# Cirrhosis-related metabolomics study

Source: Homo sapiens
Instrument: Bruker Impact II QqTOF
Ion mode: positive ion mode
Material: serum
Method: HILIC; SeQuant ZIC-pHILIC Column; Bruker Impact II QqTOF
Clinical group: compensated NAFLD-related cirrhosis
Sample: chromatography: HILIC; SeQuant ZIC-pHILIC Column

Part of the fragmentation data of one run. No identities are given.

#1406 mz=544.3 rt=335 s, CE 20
86.1 | 3 / 104.1 | 59 / 105.1 | 3 / 184.1 | 69 / 185.1 | 4 / 258.1 | 2 / 526.3 | 5 / 527.3 | 2 / 528.4 | 2 / 542.3 | 7 / 544.3 | 100

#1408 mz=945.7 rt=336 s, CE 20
466.3 | 4 / 494.3 | 4 / 496.3 | 100 / 497.4 | 28 / 498.4 | 6 / 931.6 | 3 / 932.6 | 2 / 945.7 | 3

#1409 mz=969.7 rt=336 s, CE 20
496.3 | 8 / 497.4 | 3 / 518.3 | 2 / 520.3 | 100 / 521.4 | 27 / 522.4 | 49 / 523.4 | 13 / 524.4 | 33 / 525.4 | 5 / 969.7 | 3

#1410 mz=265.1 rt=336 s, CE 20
83.1 | 5 / 84.0 | 38 / 85.1 | 3 / 91.1 | 37 / 101.1 | 9 / 129.1 | 11 / 130.1 | 100 / 131.1 | 7 / 136.1 | 15 / 147.1 | 14 / 247.1 | 2 / 265.1 | 2

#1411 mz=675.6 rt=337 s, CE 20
89.1 | 19 / 101.1 | 5 / 103.1 | 11 / 133.1 | 16 / 147.1 | 8 / 177.1 | 6 / 184.1 | 100 / 185.1 | 9 / 205.1 | 4 / 673.5 | 5 / 675.6 | 44

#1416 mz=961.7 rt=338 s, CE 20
494.3 | 5 / 496.3 | 100 / 497.4 | 28 / 498.4 | 5 / 961.7 | 12

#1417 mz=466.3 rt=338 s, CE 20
76.0 | 8 / 104.1 | 16 / 184.1 | 26 / 319.2 | 10 / 337.3 | 31 / 338.3 | 8 / 412.3 | 100 / 413.3 | 26 / 414.3 | 18 / 430.3 | 51 / 431.3 | 15 / 432.3 | 10 / 448.3 | 23 / 466.3 | 22

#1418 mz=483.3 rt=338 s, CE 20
104.1 | 9 / 184.1 | 7 / 319.2 | 6 / 337.3 | 23 / 338.3 | 7 / 412.3 | 100 / 413.3 | 32 / 430.3 | 47 / 431.3 | 13 / 448.3 | 29 / 449.3 | 7 / 466.3 | 87 / 467.3 | 23 / 468.3 | 5

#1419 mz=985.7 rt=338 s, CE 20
518.3 | 3 / 520.3 | 100 / 521.4 | 29 / 522.4 | 44 / 523.4 | 11 / 524.4 | 29 / 525.4 | 5 / 985.7 | 12

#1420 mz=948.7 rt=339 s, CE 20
448.3 | 9 / 466.3 | 100 / 467.3 | 31 / 468.3 | 5 / 482.3 | 7 / 483.4 | 43 / 484.4 | 14 / 496.3 | 39 / 497.4 | 14 / 931.6 | 83 / 932.6 | 51 / 933.6 | 14 / 934.6 | 4 / 948.7 | 82

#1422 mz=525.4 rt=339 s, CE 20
86.1 | 4 / 104.1 | 78 / 105.1 | 7 / 184.1 | 100 / 185.1 | 11 / 186.1 | 2 / 258.1 | 2 / 506.4 | 7 / 522.4 | 15 / 523.4 | 38 / 525.4 | 37

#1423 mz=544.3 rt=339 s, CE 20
86.1 | 3 / 104.1 | 66 / 105.1 | 3 / 125.0 | 2 / 184.1 | 70 / 185.1 | 4 / 258.1 | 2 / 526.3 | 5 / 528.4 | 2 / 542.3 | 8 / 544.3 | 100

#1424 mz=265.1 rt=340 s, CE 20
83.1 | 4 / 84.0 | 43 / 91.1 | 39 / 101.1 | 6 / 129.1 | 13 / 130.1 | 100 / 131.1 | 5 / 136.1 | 12 / 147.1 | 13 / 265.1 | 4

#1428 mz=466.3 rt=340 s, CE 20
104.1 | 13 / 158.1 | 9 / 184.1 | 16 / 319.2 | 9 / 337.3 | 31 / 338.3 | 8 / 412.3 | 100 / 413.3 | 32 / 414.3 | 8 / 430.3 | 66 / 431.3 | 20 / 448.3 | 33 / 449.3 | 9 / 466.3 | 34

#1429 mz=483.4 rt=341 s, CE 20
104.1 | 6 / 184.1 | 4 / 319.2 | 6 / 337.3 | 26 / 338.3 | 7 / 412.3 | 100 / 413.3 | 29 / 414.3 | 4 / 430.3 | 47 / 431.3 | 13 / 448.3 | 26 / 449.3 | 9 / 466.3 | 80 / 467.3 | 25

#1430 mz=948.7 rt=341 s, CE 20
430.3 | 4 / 448.3 | 7 / 466.3 | 100 / 467.3 | 27 / 468.3 | 5 / 482.3 | 6 / 483.4 | 41 / 484.4 | 12 / 496.3 | 22 / 497.4 | 7 / 931.6 | 73 / 932.6 | 40 / 933.6 | 14 / 948.7 | 70

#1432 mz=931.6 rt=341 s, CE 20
412.3 | 6 / 430.3 | 14 / 448.3 | 16 / 449.3 | 6 / 466.3 | 100 / 467.3 | 28 / 468.3 | 45 / 469.3 | 12 / 483.3 | 11 / 496.3 | 17 / 520.3 | 6 / 915.6 | 9 / 916.6 | 7 / 931.6 | 42

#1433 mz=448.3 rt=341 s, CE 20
76.0 | 11 / 158.1 | 6 / 321.3 | 6 / 337.3 | 8 / 339.3 | 14 / 340.3 | 4 / 412.3 | 18 / 413.3 | 5 / 414.3 | 100 / 415.3 | 25 / 430.3 | 10 / 432.3 | 29 / 433.3 | 7 / 448.3 | 4

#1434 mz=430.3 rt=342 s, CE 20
119.1 | 22 / 155.0 | 34 / 158.1 | 21 / 313.3 | 85 / 314.3 | 24 / 319.2 | 22 / 337.3 | 36 / 393.2 | 100 / 394.3 | 28 / 412.3 | 79 / 413.3 | 29 / 414.3 | 46 / 430.3 | 62

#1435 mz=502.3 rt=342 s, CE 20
104.1 | 13 / 186.1 | 12 / 314.2 | 18 / 361.3 | 80 / 362.3 | 22 / 363.3 | 17 / 484.3 | 18 / 499.4 | 20 / 500.3 | 12 / 500.4 | 17 / 502.3 | 100

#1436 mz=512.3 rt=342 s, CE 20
86.1 | 3 / 104.1 | 51 / 105.1 | 4 / 184.1 | 57 / 185.1 | 4 / 258.1 | 3 / 492.4 | 2 / 494.3 | 4 / 510.4 | 34 / 512.3 | 100

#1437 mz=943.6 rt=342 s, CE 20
448.3 | 6 / 466.3 | 100 / 467.3 | 8 / 475.2 | 8 / 478.3 | 51 / 479.3 | 14 / 480.3 | 18 / 482.3 | 12 / 483.4 | 39 / 496.3 | 92 / 497.4 | 24 / 931.6 | 75 / 932.6 | 15 / 943.6 | 17

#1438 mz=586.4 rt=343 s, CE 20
141.0 | 4 / 339.3 | 6 / 357.3 | 100 / 358.3 | 27 / 359.3 | 4 / 373.3 | 4 / 375.3 | 11 / 515.3 | 6 / 533.3 | 11 / 534.3 | 4 / 551.3 | 12 / 569.3 | 9 / 586.3 | 10 / 586.4 | 13

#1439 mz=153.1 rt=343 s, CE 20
153.1 | 100

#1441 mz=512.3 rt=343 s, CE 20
86.1 | 2 / 104.1 | 42 / 105.1 | 3 / 184.1 | 42 / 185.1 | 3 / 492.4 | 1 / 494.3 | 4 / 510.3 | 2 / 510.4 | 30 / 512.3 | 100

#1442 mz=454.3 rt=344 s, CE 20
155.0 | 34 / 173.0 | 9 / 263.2 | 10 / 313.3 | 100 / 314.3 | 22 / 337.3 | 29 / 339.3 | 23 / 341.3 | 10 / 415.3 | 9 / 416.3 | 13 / 417.2 | 11 / 419.3 | 16 / 436.3 | 17 / 454.3 | 50

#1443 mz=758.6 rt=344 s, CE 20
89.1 | 8 / 103.1 | 3 / 129.1 | 3 / 133.1 | 6 / 147.1 | 3 / 177.1 | 2 / 184.1 | 69 / 185.1 | 4 / 191.1 | 2 / 756.6 | 4 / 758.6 | 100

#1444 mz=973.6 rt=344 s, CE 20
494.3 | 5 / 496.3 | 100 / 497.4 | 24 / 508.4 | 5 / 510.4 | 15 / 512.3 | 36 / 513.3 | 6 / 520.3 | 26 / 521.4 | 17 / 522.4 | 28 / 523.4 | 9 / 524.4 | 25 / 525.4 | 9 / 973.6 | 9

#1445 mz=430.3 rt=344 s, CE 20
71.1 | 20 / 95.1 | 17 / 99.0 | 17 / 119.1 | 17 / 155.0 | 57 / 313.3 | 100 / 314.3 | 38 / 337.3 | 17 / 393.2 | 76 / 394.3 | 31 / 412.3 | 47 / 413.3 | 26 / 414.3 | 48 / 430.3 | 30

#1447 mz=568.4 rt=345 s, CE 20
104.1 | 50 / 184.1 | 54 / 356.3 | 18 / 357.3 | 18 / 568.3 | 100

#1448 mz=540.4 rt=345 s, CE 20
104.1 | 81 / 184.1 | 100 / 526.3 | 6 / 538.4 | 20 / 540.4 | 61

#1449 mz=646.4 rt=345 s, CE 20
89.1 | 49 / 133.1 | 41 / 184.1 | 100 / 381.3 | 80 / 399.3 | 94 / 415.3 | 50 / 417.3 | 49 / 611.4 | 42 / 629.4 | 42 / 644.4 | 35 / 646.4 | 56

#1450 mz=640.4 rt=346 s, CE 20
89.1 | 37 / 337.3 | 55 / 412.3 | 26 / 466.3 | 33 / 478.3 | 27 / 622.3 | 34 / 623.4 | 47 / 640.4 | 100

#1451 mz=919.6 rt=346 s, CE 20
452.3 | 18 / 454.3 | 100 / 455.3 | 35 / 466.3 | 24 / 467.3 | 21 / 468.3 | 36 / 496.3 | 53 / 919.6 | 25

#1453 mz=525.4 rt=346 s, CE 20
86.1 | 4 / 104.1 | 78 / 105.1 | 7 / 184.1 | 100 / 185.1 | 10 / 258.1 | 2 / 506.4 | 6 / 522.4 | 15 / 523.4 | 34 / 525.4 | 42

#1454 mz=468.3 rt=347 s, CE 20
104.1 | 31 / 158.1 | 11 / 184.1 | 41 / 319.2 | 13 / 337.3 | 39 / 412.3 | 100 / 413.3 | 33 / 414.3 | 26 / 430.3 | 56 / 431.3 | 19 / 432.3 | 11 / 448.3 | 21 / 466.3 | 20 / 468.3 | 54

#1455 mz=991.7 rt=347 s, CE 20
496.3 | 17 / 497.4 | 5 / 520.3 | 7 / 521.4 | 4 / 522.4 | 26 / 523.4 | 23 / 524.4 | 92 / 525.4 | 27 / 526.3 | 3 / 526.4 | 6 / 544.3 | 4 / 988.7 | 5 / 989.7 | 13 / 991.7 | 100

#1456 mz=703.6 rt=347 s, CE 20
89.1 | 8 / 103.1 | 2 / 133.1 | 4 / 147.1 | 2 / 184.1 | 100 / 185.1 | 6 / 701.6 | 13 / 703.6 | 49

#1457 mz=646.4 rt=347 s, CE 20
89.1 | 28 / 184.1 | 69 / 381.3 | 69 / 399.3 | 100 / 400.3 | 41 / 415.3 | 36 / 417.3 | 55 / 418.3 | 23 / 453.4 | 32 / 575.4 | 31 / 593.4 | 26 / 629.4 | 43 / 646.4 | 43

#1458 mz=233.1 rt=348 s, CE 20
130.1 | 99 / 188.1 | 100

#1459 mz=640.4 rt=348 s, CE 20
89.1 | 63 / 337.3 | 94 / 415.3 | 45 / 466.3 | 44 / 478.3 | 48 / 622.3 | 37 / 623.4 | 88 / 640.4 | 100

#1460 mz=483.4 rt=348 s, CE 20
104.1 | 15 / 184.1 | 12 / 319.2 | 5 / 337.3 | 22 / 338.3 | 7 / 412.3 | 100 / 413.3 | 31 / 430.3 | 48 / 431.3 | 13 / 448.3 | 27 / 449.3 | 8 / 466.3 | 97 / 467.3 | 26 / 483.3 | 7

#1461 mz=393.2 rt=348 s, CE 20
155.0 | 100

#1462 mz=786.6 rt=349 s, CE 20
89.1 | 18 / 103.1 | 9 / 133.1 | 12 / 184.1 | 97 / 185.1 | 9 / 783.6 | 17 / 784.6 | 82 / 786.6 | 100

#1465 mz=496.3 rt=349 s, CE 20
86.1 | 3 / 104.1 | 61 / 105.1 | 3 / 184.1 | 100 / 185.1 | 5 / 478.3 | 5 / 494.3 | 3 / 496.3 | 81

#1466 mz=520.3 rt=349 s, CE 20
86.1 | 3 / 104.1 | 70 / 105.1 | 3 / 184.1 | 100 / 185.1 | 5 / 502.3 | 4 / 504.4 | 2 / 520.3 | 69

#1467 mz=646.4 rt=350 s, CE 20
89.1 | 36 / 133.1 | 29 / 184.1 | 62 / 381.3 | 77 / 399.3 | 100 / 400.3 | 39 / 415.3 | 49 / 417.3 | 99 / 418.3 | 29 / 453.4 | 29 / 575.4 | 30 / 593.4 | 39 / 629.4 | 37 / 646.4 | 57

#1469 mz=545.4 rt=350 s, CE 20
86.1 | 4 / 104.1 | 91 / 105.1 | 5 / 184.1 | 100 / 185.1 | 5 / 258.1 | 2 / 526.3 | 7 / 528.3 | 3 / 542.3 | 2 / 543.3 | 3 / 545.4 | 48

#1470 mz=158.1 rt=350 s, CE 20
70.1 | 100 / 112.1 | 29 / 116.1 | 26

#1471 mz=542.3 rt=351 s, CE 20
86.1 | 6 / 104.1 | 100 / 105.1 | 5 / 184.1 | 99 / 185.1 | 5 / 258.1 | 3 / 526.3 | 8 / 540.4 | 27 / 542.3 | 18

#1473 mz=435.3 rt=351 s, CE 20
155.0 | 100

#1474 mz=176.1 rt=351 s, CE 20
72.1 | 84 / 86.1 | 90 / 87.0 | 100 / 159.1 | 56

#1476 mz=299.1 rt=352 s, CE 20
255.1 | 35 / 271.1 | 14 / 299.1 | 100

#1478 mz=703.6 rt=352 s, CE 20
89.1 | 4 / 133.1 | 2 / 184.1 | 100 / 185.1 | 7 / 701.6 | 14 / 703.6 | 56

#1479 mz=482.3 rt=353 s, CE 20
104.1 | 37 / 184.1 | 25 / 337.3 | 22 / 412.3 | 91 / 413.3 | 29 / 430.3 | 55 / 431.3 | 15 / 448.3 | 29 / 466.3 | 100 / 467.3 | 28 / 480.3 | 12 / 480.4 | 13 / 482.3 | 37 / 482.4 | 16

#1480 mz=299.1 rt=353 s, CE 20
255.1 | 40 / 271.2 | 13 / 299.1 | 100

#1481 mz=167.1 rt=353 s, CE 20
167.1 | 100

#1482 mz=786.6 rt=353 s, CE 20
89.1 | 8 / 133.1 | 9 / 184.1 | 100 / 185.1 | 6 / 783.6 | 13 / 784.6 | 66 / 786.6 | 89

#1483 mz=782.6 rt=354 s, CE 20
89.1 | 9 / 133.1 | 7 / 147.1 | 5 / 184.1 | 100 / 496.4 | 9 / 780.6 | 8 / 782.6 | 70

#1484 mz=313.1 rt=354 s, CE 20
140.0 | 86 / 208.0 | 100 / 311.2 | 49

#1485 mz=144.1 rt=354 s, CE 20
70.1 | 100 / 98.1 | 95

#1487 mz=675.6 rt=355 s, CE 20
89.1 | 8 / 133.1 | 7 / 184.1 | 100 / 185.1 | 7 / 673.5 | 9 / 675.6 | 51

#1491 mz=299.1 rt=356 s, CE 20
255.1 | 42 / 299.1 | 100

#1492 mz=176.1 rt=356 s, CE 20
72.1 | 53 / 74.0 | 19 / 87.0 | 100 / 159.1 | 30 / 176.1 | 32

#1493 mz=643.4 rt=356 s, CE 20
381.3 | 43 / 399.3 | 67 / 415.3 | 60 / 416.3 | 19 / 417.3 | 39 / 432.3 | 100 / 433.3 | 36 / 435.4 | 23 / 450.3 | 60 / 451.3 | 21 / 453.4 | 26 / 626.4 | 39 / 629.4 | 35 / 643.4 | 23

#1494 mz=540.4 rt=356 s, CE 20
104.1 | 94 / 184.1 | 100 / 538.4 | 16 / 540.4 | 55

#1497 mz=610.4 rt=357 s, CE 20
414.3 | 50 / 416.3 | 100 / 417.3 | 23 / 434.3 | 35 / 450.3 | 18 / 496.3 | 59 / 497.4 | 17

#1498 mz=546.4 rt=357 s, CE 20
86.1 | 4 / 104.1 | 57 / 105.1 | 5 / 184.1 | 68 / 185.1 | 4 / 526.3 | 4 / 528.4 | 2 / 544.3 | 100 / 546.4 | 53

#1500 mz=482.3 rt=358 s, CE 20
104.1 | 66 / 184.1 | 33 / 337.3 | 26 / 339.3 | 17 / 412.3 | 94 / 413.3 | 25 / 430.3 | 47 / 448.3 | 30 / 466.3 | 100 / 467.3 | 29 / 480.3 | 17 / 480.4 | 25 / 482.3 | 66 / 482.4 | 36

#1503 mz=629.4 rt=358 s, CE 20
385.3 | 61 / 403.3 | 33 / 414.3 | 100 / 415.3 | 37 / 416.3 | 73 / 432.3 | 77 / 450.3 | 61 / 451.3 | 37 / 610.4 | 34 / 615.4 | 34 / 629.4 | 37

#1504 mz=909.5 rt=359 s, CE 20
494.3 | 5 / 496.3 | 100 / 497.4 | 31 / 498.3 | 4 / 794.5 | 11 / 795.5 | 5

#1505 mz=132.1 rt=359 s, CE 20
73.1 | 100 / 86.1 | 24

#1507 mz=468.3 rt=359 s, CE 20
86.1 | 5 / 104.1 | 49 / 184.1 | 57 / 337.3 | 8 / 412.3 | 30 / 413.3 | 8 / 414.3 | 27 / 415.3 | 9 / 430.3 | 11 / 431.3 | 5 / 432.3 | 15 / 450.3 | 8 / 466.3 | 5 / 468.3 | 100

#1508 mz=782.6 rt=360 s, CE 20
89.1 | 5 / 133.1 | 5 / 184.1 | 100 / 496.3 | 11 / 780.6 | 8 / 782.6 | 80

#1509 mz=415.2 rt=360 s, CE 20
299.1 | 100 / 300.1 | 20

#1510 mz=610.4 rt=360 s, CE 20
204.1 | 22 / 414.3 | 42 / 416.3 | 100 / 417.3 | 30 / 434.3 | 38 / 450.3 | 25 / 496.3 | 50 / 610.4 | 21

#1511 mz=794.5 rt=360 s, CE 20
496.3 | 100 / 497.4 | 28

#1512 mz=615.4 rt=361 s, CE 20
204.1 | 69 / 385.3 | 100 / 403.3 | 84 / 520.5 | 47

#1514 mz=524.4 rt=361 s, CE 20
86.1 | 4 / 104.1 | 79 / 105.1 | 5 / 184.1 | 100 / 185.1 | 7 / 504.4 | 3 / 506.4 | 4 / 521.4 | 4 / 522.4 | 65 / 524.4 | 75

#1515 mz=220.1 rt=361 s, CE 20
90.1 | 100 / 98.0 | 27

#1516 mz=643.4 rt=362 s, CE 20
184.1 | 13 / 399.3 | 14 / 415.3 | 24 / 432.3 | 100 / 433.3 | 32 / 450.3 | 95 / 451.3 | 22 / 626.4 | 45 / 627.4 | 22 / 643.4 | 26

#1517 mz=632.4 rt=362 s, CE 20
385.3 | 100 / 403.3 | 60 / 404.3 | 25 / 414.3 | 35 / 421.3 | 25 / 439.3 | 33 / 450.3 | 24 / 520.4 | 36 / 561.3 | 29 / 579.4 | 32 / 597.4 | 27 / 615.4 | 52 / 616.4 | 28 / 632.4 | 27

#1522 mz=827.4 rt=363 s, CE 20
299.1 | 100 / 300.1 | 28 / 414.2 | 30 / 496.3 | 18 / 524.4 | 25 / 585.3 | 15 / 586.3 | 13

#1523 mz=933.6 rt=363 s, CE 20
496.3 | 95 / 497.4 | 32 / 520.3 | 100 / 521.4 | 27 / 522.4 | 55 / 523.4 | 16 / 524.4 | 53 / 525.4 | 13 / 818.5 | 10

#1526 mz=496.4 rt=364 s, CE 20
86.1 | 3 / 104.1 | 69 / 105.1 | 4 / 184.1 | 100 / 185.1 | 6 / 478.3 | 6 / 494.3 | 3 / 496.3 | 91

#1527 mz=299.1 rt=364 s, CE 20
212.1 | 8 / 225.1 | 9 / 255.1 | 28 / 271.1 | 12 / 299.1 | 100

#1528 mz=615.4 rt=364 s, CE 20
138.1 | 58 / 204.1 | 100 / 385.3 | 86 / 386.3 | 61 / 403.3 | 97 / 421.3 | 54 / 520.5 | 61

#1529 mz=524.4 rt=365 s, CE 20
86.1 | 5 / 104.1 | 79 / 105.1 | 5 / 184.1 | 100 / 185.1 | 7 / 504.4 | 3 / 506.4 | 4 / 521.4 | 5 / 522.4 | 68 / 524.4 | 80

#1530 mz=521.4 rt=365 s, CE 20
86.1 | 3 / 104.1 | 72 / 105.1 | 4 / 184.1 | 100 / 185.1 | 5 / 502.3 | 4 / 521.4 | 21

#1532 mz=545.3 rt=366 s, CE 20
86.1 | 4 / 104.1 | 85 / 105.1 | 5 / 184.1 | 100 / 185.1 | 5 / 526.3 | 5 / 543.3 | 5 / 545.4 | 47

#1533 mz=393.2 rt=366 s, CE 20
155.0 | 100
